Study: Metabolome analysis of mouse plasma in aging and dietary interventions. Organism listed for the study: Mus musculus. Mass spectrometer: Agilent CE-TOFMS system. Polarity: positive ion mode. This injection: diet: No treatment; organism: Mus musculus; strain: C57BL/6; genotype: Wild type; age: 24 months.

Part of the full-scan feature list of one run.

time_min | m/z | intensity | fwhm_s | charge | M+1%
14.20 | 66.908 | 3.4e3 | 7 | - | -
14.21 | 83.149 | 2.6e3 | 4 | - | -
14.23 | 68.021 | 4.2e3 | 20 | - | -
14.23 | 64.016 | 3.5e3 | 27 | - | -
14.26 | 65.968 | 9.3e3 | 4 | - | -
14.27 | 69.000 | 5.3e3 | 5 | - | -
14.27 | 93.050 | 3.2e3 | 5 | - | -
14.29 | 66.329 | 6.6e3 | 4 | - | -
14.32 | 66.258 | 7.7e3 | 6 | - | -
14.32 | 64.980 | 2.8e3 | 6 | - | -
14.34 | 66.024 | 8.6e3 | 6 | - | -
14.36 | 165.063 | 5.8e3 | 31 | - | -
14.36 | 182.033 | 3.3e3 | 63 | - | -
14.36 | 135.027 | 3.0e3 | 17 | - | -
14.36 | 87.079 | 2.6e3 | 8 | - | -
14.39 | 425.213 | 6.6e3 | 73 | - | -
14.39 | 66.427 | 5.8e3 | 6 | - | -
14.44 | 66.851 | 3.7e3 | 5 | - | -
14.44 | 243.188 | 3.3e3 | 7 | 2 | 34
14.47 | 107.069 | 3.8e3 | 11 | - | -
14.48 | 55.037 | 1.1e4 | 6 | - | -
14.48 | 68.998 | 5.7e3 | 36 | - | -
14.48 | 184.170 | 3.7e3 | 4 | - | -
14.49 | 116.997 | 6.3e3 | 9 | - | -
14.49 | 165.063 | 5.8e3 | 4 | - | -
14.49 | 84.959 | 2.9e3 | 7 | - | -
14.49 | 67.323 | 2.6e3 | 5 | - | -
14.50 | 297.239 | 2.9e3 | 8 | - | -
14.51 | 243.182 | 3.0e3 | 5 | - | -
14.51 | 457.353 | 3.0e3 | 59 | - | -
14.57 | 66.160 | 1.3e4 | 12 | - | -
14.59 | 93.052 | 3.4e3 | 23 | - | -
14.59 | 203.085 | 2.7e3 | 9 | - | -
14.62 | 66.277 | 7.5e3 | 3 | - | -
14.62 | 67.351 | 2.7e3 | 3 | - | -
14.67 | 66.488 | 5.3e3 | 4 | - | -
14.67 | 377.330 | 3.2e3 | 71 | 1 | 28
14.68 | 116.986 | 4.5e3 | 6 | - | -
14.68 | 64.975 | 2.7e3 | 7 | - | -
14.70 | 67.162 | 4.1e3 | 8 | - | -
14.72 | 153.035 | 6.1e3 | 6 | - | -
14.72 | 67.200 | 3.3e3 | 7 | - | -
14.72 | 297.239 | 3.2e3 | 41 | - | -
14.73 | 116.991 | 6.0e3 | 5 | - | -
14.73 | 107.073 | 3.4e3 | 7 | - | -
14.73 | 84.962 | 2.9e3 | 18 | - | -
14.75 | 55.037 | 1.0e4 | 7 | - | -
14.76 | 66.277 | 7.5e3 | 4 | - | -
14.77 | 65.968 | 9.1e3 | 4 | - | -
14.77 | 93.049 | 3.3e3 | 9 | - | -
14.77 | 267.229 | 2.6e3 | 5 | - | -
14.78 | 66.181 | 1.3e4 | 9 | - | -
14.78 | 66.230 | 8.5e3 | 5 | - | -
14.78 | 68.020 | 4.0e3 | 15 | - | -
14.79 | 66.160 | 1.3e4 | 9 | - | -
14.80 | 66.432 | 6.0e3 | 4 | - | -
14.80 | 116.996 | 4.9e3 | 5 | - | -
14.80 | 135.027 | 2.7e3 | 7 | - | -
14.81 | 107.073 | 4.1e3 | 13 | - | -
14.81 | 66.936 | 3.2e3 | 3 | - | -
14.81 | 93.052 | 3.2e3 | 4 | - | -
14.82 | 87.080 | 2.8e3 | 22 | - | -
14.83 | 107.069 | 3.8e3 | 9 | - | -
14.86 | 66.728 | 4.0e3 | 6 | - | -
14.90 | 66.974 | 3.3e3 | 7 | - | -
14.91 | 162.991 | 5.1e3 | 51 | - | -
14.91 | 93.049 | 3.2e3 | 6 | - | -
14.93 | 116.996 | 5.0e3 | 9 | - | -
14.95 | 487.359 | 3.3e3 | 508 | - | -
14.96 | 153.035 | 6.2e3 | 4 | - | -
14.96 | 97.171 | 5.2e3 | 91 | - | -
14.96 | 151.095 | 4.2e3 | 32 | - | -
14.97 | 122.059 | 3.4e3 | 397 | - | -
14.98 | 55.037 | 1.0e4 | 13 | - | -
14.99 | 66.691 | 4.2e3 | 3 | - | -
15.00 | 66.181 | 1.3e4 | 4 | - | -
15.00 | 68.017 | 4.1e3 | 5 | - | -
15.01 | 182.033 | 2.8e3 | 3 | - | -
15.02 | 297.245 | 2.7e3 | 7 | - | -
15.03 | 216.197 | 4.7e3 | 5 | - | -
15.03 | 67.204 | 3.0e3 | 4 | - | -
15.06 | 64.017 | 3.2e3 | 55 | - | -
15.07 | 68.997 | 5.7e3 | 31 | - | -
15.08 | 107.072 | 3.4e3 | 5 | - | -
15.09 | 65.982 | 9.3e3 | 3 | - | -
15.09 | 69.000 | 4.8e3 | 8 | - | -
15.10 | 425.213 | 6.7e3 | 19 | - | -
15.10 | 93.049 | 3.6e3 | 19 | - | -
15.10 | 66.926 | 3.4e3 | 5 | - | -
15.10 | 66.974 | 3.3e3 | 3 | - | -
15.11 | 66.747 | 4.0e3 | 7 | - | -
15.12 | 104.071 | 1.3e4 | 5 | - | -
15.16 | 66.230 | 8.3e3 | 8 | - | -
15.16 | 66.893 | 3.4e3 | 5 | - | -
15.16 | 66.945 | 3.3e3 | 6 | - | -
15.17 | 267.228 | 2.7e3 | 26 | - | -
15.19 | 107.073 | 3.8e3 | 6 | - | -
15.20 | 151.045 | 1.3e4 | 235 | - | -
15.20 | 133.035 | 1.2e4 | 151 | - | -
15.20 | 66.691 | 4.5e3 | 7 | - | -
15.20 | 84.961 | 3.0e3 | 9 | - | -
15.21 | 65.935 | 9.9e3 | 7 | - | -
15.22 | 66.578 | 4.6e3 | 5 | - | -
15.26 | 66.507 | 5.0e3 | 6 | - | -
15.28 | 68.022 | 4.4e3 | 14 | - | -
15.29 | 66.160 | 1.3e4 | 7 | - | -
15.30 | 69.000 | 5.7e3 | 6 | - | -
15.31 | 197.229 | 2.8e3 | 23 | - | -
15.37 | 68.997 | 5.2e3 | 3 | - | -
15.37 | 87.080 | 2.7e3 | 15 | - | -
15.38 | 183.211 | 2.7e3 | 545 | - | -
15.39 | 153.031 | 6.6e3 | 38 | - | -
15.40 | 116.996 | 5.1e3 | 19 | - | -
15.41 | 93.049 | 3.2e3 | 5 | - | -
15.41 | 457.353 | 3.1e3 | 7 | - | -
15.43 | 55.037 | 1.0e4 | 7 | - | -
15.43 | 162.995 | 3.4e3 | 12 | - | -
15.45 | 66.160 | 1.3e4 | 9 | - | -
15.45 | 151.095 | 4.6e3 | 33 | - | -
15.46 | 297.239 | 2.6e3 | 5 | - | -
15.48 | 93.053 | 3.1e3 | 12 | - | -
15.48 | 152.130 | 3.1e3 | 102 | - | -
15.49 | 65.996 | 8.8e3 | 6 | - | -
15.49 | 66.230 | 8.8e3 | 6 | - | -
15.49 | 457.346 | 2.8e3 | 4 | - | -
15.52 | 66.024 | 9.0e3 | 9 | - | -
15.52 | 107.072 | 4.2e3 | 13 | - | -
15.53 | 66.286 | 7.3e3 | 6 | - | -
15.53 | 68.997 | 5.6e3 | 7 | - | -
15.58 | 66.371 | 6.4e3 | 7 | - | -
15.59 | 66.785 | 3.7e3 | 3 | - | -
15.60 | 66.597 | 4.7e3 | 6 | - | -
15.60 | 66.625 | 4.5e3 | 5 | - | -
15.61 | 66.230 | 8.5e3 | 7 | - | -
15.61 | 165.063 | 5.6e3 | 29 | - | -
15.63 | 67.138 | 4.3e3 | 6 | - | -
15.65 | 107.064 | 6.2e3 | 5 | - | -
15.65 | 246.210 | 4.1e3 | 8 | - | -
15.66 | 116.997 | 4.8e3 | 3 | - | -
15.66 | 240.145 | 3.9e3 | 5 | - | -
15.66 | 67.209 | 3.0e3 | 7 | - | -
15.67 | 67.191 | 3.1e3 | 7 | - | -
15.68 | 66.470 | 5.5e3 | 6 | - | -
15.69 | 83.149 | 2.7e3 | 7 | - | -
15.70 | 65.818 | 1.2e4 | 9 | - | -
15.73 | 66.978 | 3.0e3 | 5 | - | -
15.75 | 67.242 | 3.0e3 | 7 | - | -
15.76 | 252.181 | 6.4e3 | 6 | - | -
15.76 | 72.081 | 5.6e3 | 7 | - | -
15.78 | 107.069 | 4.1e3 | 33 | - | -
15.78 | 66.974 | 3.2e3 | 4 | - | -
15.78 | 67.021 | 3.0e3 | 5 | - | -
15.79 | 87.080 | 2.8e3 | 50 | - | -
15.82 | 116.991 | 5.9e3 | 9 | - | -
15.82 | 162.991 | 5.0e3 | 101 | - | -
15.82 | 135.027 | 3.3e3 | 53 | - | -
15.87 | 297.239 | 2.8e3 | 37 | - | -
15.89 | 66.719 | 4.1e3 | 5 | - | -
15.89 | 66.926 | 3.3e3 | 3 | - | -
15.90 | 55.037 | 1.0e4 | 7 | - | -
15.91 | 64.016 | 3.3e3 | 26 | - | -
15.91 | 64.980 | 2.6e3 | 5 | - | -
15.92 | 66.455 | 5.5e3 | 5 | - | -
15.93 | 66.024 | 8.8e3 | 5 | - | -
15.95 | 65.996 | 9.1e3 | 10 | - | -
15.97 | 258.210 | 3.8e3 | 4 | - | -
15.99 | 66.253 | 8.1e3 | 5 | - | -
15.99 | 66.616 | 4.6e3 | 5 | - | -
16.00 | 116.991 | 6.0e3 | 7 | - | -
16.01 | 66.230 | 8.2e3 | 7 | - | -
16.04 | 66.286 | 7.1e3 | 5 | - | -
16.05 | 66.029 | 8.8e3 | 9 | - | -
16.06 | 162.995 | 4.0e3 | 4 | - | -
16.06 | 135.023 | 2.8e3 | 7 | - | -
16.08 | 107.073 | 3.6e3 | 6 | - | -
16.08 | 66.992 | 3.2e3 | 11 | - | -
16.08 | 267.229 | 2.6e3 | 49 | - | -
16.09 | 65.720 | 1.4e4 | 5 | - | -
16.09 | 165.059 | 5.7e3 | 5 | - | -
16.10 | 457.353 | 3.0e3 | 63 | - | -
16.10 | 125.039 | 3.0e3 | 325 | - | -
16.10 | 197.224 | 2.6e3 | 3 | - | -
16.14 | 66.832 | 3.5e3 | 5 | - | -
16.15 | 65.991 | 9.1e3 | 6 | - | -
16.17 | 130.086 | 1.2e4 | 5 | - | -
16.18 | 64.019 | 2.9e3 | 7 | - | -
16.19 | 65.968 | 9.2e3 | 5 | - | -
16.21 | 377.330 | 3.1e3 | 37 | - | -
16.22 | 66.408 | 5.8e3 | 11 | - | -
16.24 | 65.836 | 1.2e4 | 10 | - | -
16.25 | 266.194 | 4.8e3 | 4 | - | -
16.25 | 116.996 | 4.8e3 | 6 | - | -
16.26 | 86.098 | 2.7e3 | 6 | - | -
16.29 | 107.073 | 3.8e3 | 8 | - | -
16.30 | 66.160 | 1.3e4 | 43 | - | -
16.30 | 135.028 | 2.6e3 | 5 | - | -
16.32 | 153.031 | 7.0e3 | 55 | - | -
16.32 | 66.766 | 3.9e3 | 6 | - | -
16.32 | 66.785 | 3.8e3 | 13 | - | -
16.34 | 66.352 | 6.4e3 | 7 | - | -
